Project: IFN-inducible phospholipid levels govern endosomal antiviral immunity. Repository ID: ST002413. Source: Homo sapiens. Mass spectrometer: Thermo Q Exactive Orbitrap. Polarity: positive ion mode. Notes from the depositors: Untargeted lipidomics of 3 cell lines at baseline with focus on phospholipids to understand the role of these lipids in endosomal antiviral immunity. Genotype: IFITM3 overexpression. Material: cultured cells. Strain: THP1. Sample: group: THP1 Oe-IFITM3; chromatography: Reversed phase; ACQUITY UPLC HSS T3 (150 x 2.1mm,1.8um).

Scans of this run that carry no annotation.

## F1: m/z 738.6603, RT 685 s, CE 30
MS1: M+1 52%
++++ [>70%]	57.0708, 60.0453, 71.0864, 81.0707, 92.0769, 95.0861, 109.1014
+++ [30-70%]	69.0708, 85.1018, 439.3774

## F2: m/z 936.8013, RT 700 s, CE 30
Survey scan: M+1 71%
++++ [>70%]	81.0705, 95.0863, 97.1017
+++ [30-70%]	67.0551, 69.0708, 83.0862, 92.0781, 93.0703, 107.0857, 109.1018

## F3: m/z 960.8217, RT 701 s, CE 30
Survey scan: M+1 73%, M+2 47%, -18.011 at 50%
++++ [>70%]	102.1280, 170.1540
+++ [30-70%]	79.0837, 81.0703, 95.0863, 184.0733, 228.9999, 291.8403, 377.8285, 432.1689

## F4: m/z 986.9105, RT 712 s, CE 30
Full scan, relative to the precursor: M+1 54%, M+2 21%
++++ [>70%]	102.1282
++ [10-30%]	128.1071
+ [<10%]	92.0742, 92.0797, 99.0809, 100.1127, 103.1313, 127.1234, 156.1389, 436.8789

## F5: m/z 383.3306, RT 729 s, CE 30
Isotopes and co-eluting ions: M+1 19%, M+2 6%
++++ [>70%]	383.3286
+++ [30-70%]	81.0703, 96.0206, 358.9373, 370.7585
++ [10-30%]	89.1269, 125.8849, 361.9933

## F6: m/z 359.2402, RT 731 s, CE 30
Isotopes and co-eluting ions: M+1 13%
++++ [>70%]	359.2389
+++ [30-70%]	68.6815, 86.6930, 152.2687
++ [10-30%]	54.3211, 64.1792

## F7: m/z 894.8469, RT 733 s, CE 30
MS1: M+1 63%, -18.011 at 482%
++++ [>70%]	71.0863, 81.0707, 85.1018, 95.0856, 184.0730
+++ [30-70%]	67.0549, 77.0817, 97.1017, 184.0883, 320.7187

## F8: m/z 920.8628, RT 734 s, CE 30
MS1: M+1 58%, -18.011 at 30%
++++ [>70%]	69.0707, 71.0862, 83.0863, 85.1018, 95.0861, 97.1017
+++ [30-70%]	81.0706, 109.1012, 133.0106, 184.0741

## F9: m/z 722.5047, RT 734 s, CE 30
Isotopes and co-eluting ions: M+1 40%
++++ [>70%]	89.0604
+++ [30-70%]	81.9454, 142.1578, 184.0726, 472.8652

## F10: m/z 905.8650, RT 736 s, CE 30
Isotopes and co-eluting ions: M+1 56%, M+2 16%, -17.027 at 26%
++++ [>70%]	184.0734
+++ [30-70%]	67.0551, 81.0707, 83.0864, 95.0859, 382.4609, 510.8175, 559.5624, 605.5485, 787.5723

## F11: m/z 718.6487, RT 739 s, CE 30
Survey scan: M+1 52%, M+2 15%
++++ [>70%]	184.0738
++ [10-30%]	66.9180, 92.0784, 95.0866, 128.9468, 347.9662, 369.3524

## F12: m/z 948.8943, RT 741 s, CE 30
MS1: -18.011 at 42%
++++ [>70%]	71.0863, 81.0703, 83.0862, 92.0792, 95.0860
+++ [30-70%]	97.1016, 108.0910, 184.0732, 207.1701, 415.4719

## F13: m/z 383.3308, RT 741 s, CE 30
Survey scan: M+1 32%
++++ [>70%]	59.0612, 383.3298
+++ [30-70%]	81.0706
++ [10-30%]	51.9288, 69.0656, 105.8716, 109.0648, 109.1358, 149.8339

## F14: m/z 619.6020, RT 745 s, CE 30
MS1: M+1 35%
++++ [>70%]	57.0707, 71.0864
+++ [30-70%]	57.0343, 85.1017, 114.0214, 198.1459, 251.8192, 405.4714, 414.9359
++ [10-30%]	69.8780

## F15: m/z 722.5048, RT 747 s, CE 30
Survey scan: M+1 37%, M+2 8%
++++ [>70%]	89.0603
+++ [30-70%]	78.0621, 91.0063, 97.0530, 133.9795, 184.0727, 255.1657, 365.0437, 638.2841, 675.6838

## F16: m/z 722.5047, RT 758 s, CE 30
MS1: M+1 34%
++++ [>70%]	92.0757
+++ [30-70%]	59.0613, 89.0604, 162.1855, 209.0827, 317.3750, 647.2026

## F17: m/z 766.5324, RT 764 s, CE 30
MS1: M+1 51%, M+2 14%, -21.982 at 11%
++++ [>70%]	102.1283
++ [10-30%]	59.0614, 107.9640, 122.1659, 160.1370, 184.0728, 220.9675, 759.3630, 764.6711

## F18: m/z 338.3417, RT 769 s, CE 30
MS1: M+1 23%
++++ [>70%]	59.0614, 83.0863, 97.1017
+++ [30-70%]	57.0707, 69.0707, 71.0864, 81.0708, 92.0791, 95.0866, 338.3397

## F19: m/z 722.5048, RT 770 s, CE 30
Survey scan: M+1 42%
++++ [>70%]	59.0613, 89.0603
+++ [30-70%]	133.0855, 184.0729, 245.2721, 300.0615, 396.9090, 400.3900, 418.4776

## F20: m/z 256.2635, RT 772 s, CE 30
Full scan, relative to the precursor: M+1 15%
++++ [>70%]	59.0613, 140.1044, 256.2627
+++ [30-70%]	58.0661, 92.0761
++ [10-30%]	55.8976, 70.0564, 174.1127

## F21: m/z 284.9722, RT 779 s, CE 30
++++ [>70%]	59.0613, 249.1850
+++ [30-70%]	58.0660, 74.9566, 95.0860, 109.1019, 111.1166, 113.9966, 124.9749, 144.8130

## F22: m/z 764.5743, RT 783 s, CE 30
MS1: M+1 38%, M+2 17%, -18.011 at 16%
++++ [>70%]	102.1281
+++ [30-70%]	184.0734
++ [10-30%]	59.0614, 83.0429, 92.0777, 713.0820

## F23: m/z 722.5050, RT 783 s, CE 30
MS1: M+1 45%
++++ [>70%]	59.0612, 89.0605
+++ [30-70%]	141.9986, 184.0735, 246.9227, 340.0628, 463.4420

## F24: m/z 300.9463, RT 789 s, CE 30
++++ [>70%]	59.0612, 240.2323
+++ [30-70%]	136.9401
++ [10-30%]	92.0780, 184.0267
+ [<10%]	60.9564

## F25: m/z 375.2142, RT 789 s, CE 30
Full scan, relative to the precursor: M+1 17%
++++ [>70%]	59.0613
++ [10-30%]	53.9723, 90.1102, 95.9969

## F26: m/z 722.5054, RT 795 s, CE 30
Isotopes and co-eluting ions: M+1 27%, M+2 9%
++++ [>70%]	59.0612
+++ [30-70%]	51.0121, 66.9227, 67.8912, 86.9423, 89.0608, 133.0862, 184.0738, 394.9484, 479.1421

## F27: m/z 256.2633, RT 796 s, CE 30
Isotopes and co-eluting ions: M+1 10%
++++ [>70%]	59.0612
+++ [30-70%]	58.0660, 256.2624
++ [10-30%]	52.9524, 58.0402

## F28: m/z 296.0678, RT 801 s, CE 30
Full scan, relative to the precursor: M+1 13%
++++ [>70%]	59.0613
+++ [30-70%]	133.9887, 174.0310, 192.0414, 195.9890
++ [10-30%]	81.0429, 153.9665, 194.9928, 238.0146, 256.2629

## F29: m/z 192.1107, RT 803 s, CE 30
++++ [>70%]	132.1384
+++ [30-70%]	149.0233, 190.1589
++ [10-30%]	92.0760, 92.0809, 107.9673, 132.9901, 133.0685, 135.0836, 192.1101

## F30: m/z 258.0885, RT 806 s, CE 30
++++ [>70%]	98.9758
+++ [30-70%]	116.9862, 158.9723, 176.9830, 192.0415
++ [10-30%]	59.0613, 114.9829, 158.0124, 174.0309, 175.0152

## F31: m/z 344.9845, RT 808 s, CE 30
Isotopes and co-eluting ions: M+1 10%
++++ [>70%]	104.9927
+++ [30-70%]	118.1229
++ [10-30%]	230.2479
+ [<10%]	80.9486, 82.9459, 92.0782, 220.9706, 262.9812, 316.6996, 330.0936

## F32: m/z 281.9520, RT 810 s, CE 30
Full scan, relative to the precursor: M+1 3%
++++ [>70%]	98.9758, 104.9927
+++ [30-70%]	116.9861
++ [10-30%]	134.9963, 153.9674, 158.9724, 163.9679, 176.9828, 177.0428, 181.9787

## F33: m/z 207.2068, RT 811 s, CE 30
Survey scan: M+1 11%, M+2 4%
++++ [>70%]	104.1074
+ [<10%]	62.0609, 105.1106, 132.1384, 163.9684, 164.9205, 165.9653, 167.9643, 181.9789, 207.2065

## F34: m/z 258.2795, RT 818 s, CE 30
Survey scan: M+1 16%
++++ [>70%]	258.2783
+++ [30-70%]	58.0660, 72.0518, 155.8816, 176.9822, 179.0289
++ [10-30%]	53.9644

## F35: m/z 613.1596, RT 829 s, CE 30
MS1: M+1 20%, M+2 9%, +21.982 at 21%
++++ [>70%]	93.8999, 136.9397, 270.1176
+++ [30-70%]	212.2180, 220.9204

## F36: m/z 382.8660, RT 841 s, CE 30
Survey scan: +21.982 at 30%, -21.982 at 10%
++++ [>70%]	164.9301
++ [10-30%]	92.0789, 108.0274, 162.8320, 214.9316, 266.8801
+ [<10%]	78.9928

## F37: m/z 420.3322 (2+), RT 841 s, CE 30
++++ [>70%]	171.1378
++ [10-30%]	65.1479, 70.8918, 72.9562, 96.6595, 153.3404, 631.5347

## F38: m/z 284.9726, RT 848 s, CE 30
++++ [>70%]	164.9308
++ [10-30%]	77.0038, 85.0289, 92.0778, 125.0903, 177.9536, 249.7964

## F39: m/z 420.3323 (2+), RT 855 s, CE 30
++++ [>70%]	171.1380
++ [10-30%]	73.5456, 90.7096, 137.8979, 271.2794, 277.3674, 503.5039, 505.2692, 540.8912, 578.0258

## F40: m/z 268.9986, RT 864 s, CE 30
++++ [>70%]	104.9925
++ [10-30%]	98.9842, 112.0643, 164.9290

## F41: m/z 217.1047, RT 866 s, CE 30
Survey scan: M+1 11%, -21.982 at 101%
++++ [>70%]	98.9758, 217.1040
+++ [30-70%]	114.0920, 116.9863, 155.1179, 158.9718, 176.9830, 194.9931, 215.1749
++ [10-30%]	128.9988

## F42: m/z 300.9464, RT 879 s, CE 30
++++ [>70%]	92.0788, 102.0913, 144.9933, 170.8323, 180.9033

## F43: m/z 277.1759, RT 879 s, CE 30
++++ [>70%]	2427.8770, 5963.5376
+++ [30-70%]	662.2288, 742.1912

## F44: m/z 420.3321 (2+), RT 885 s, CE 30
++++ [>70%]	171.1380
++ [10-30%]	91.6172, 95.3938, 97.4045, 137.2959, 144.3984, 164.9300, 281.0908, 387.2548, 498.9593

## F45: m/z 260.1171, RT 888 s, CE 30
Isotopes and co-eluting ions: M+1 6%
++++ [>70%]	98.9759
+++ [30-70%]	116.9861, 164.9303
++ [10-30%]	134.9965, 158.0125, 158.9728, 160.0453, 176.0232, 176.9830, 177.0437

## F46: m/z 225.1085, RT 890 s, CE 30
++++ [>70%]	119.0192, 142.0350
+++ [30-70%]	98.9760, 160.0454
++ [10-30%]	101.0089, 102.1283, 116.9862, 137.0299, 161.0658, 179.0766

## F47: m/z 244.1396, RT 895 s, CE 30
++++ [>70%]	98.9758
+++ [30-70%]	116.9863, 119.0193, 142.0346, 160.0456, 161.0660, 179.0759
++ [10-30%]	101.0090, 177.9812, 178.0554
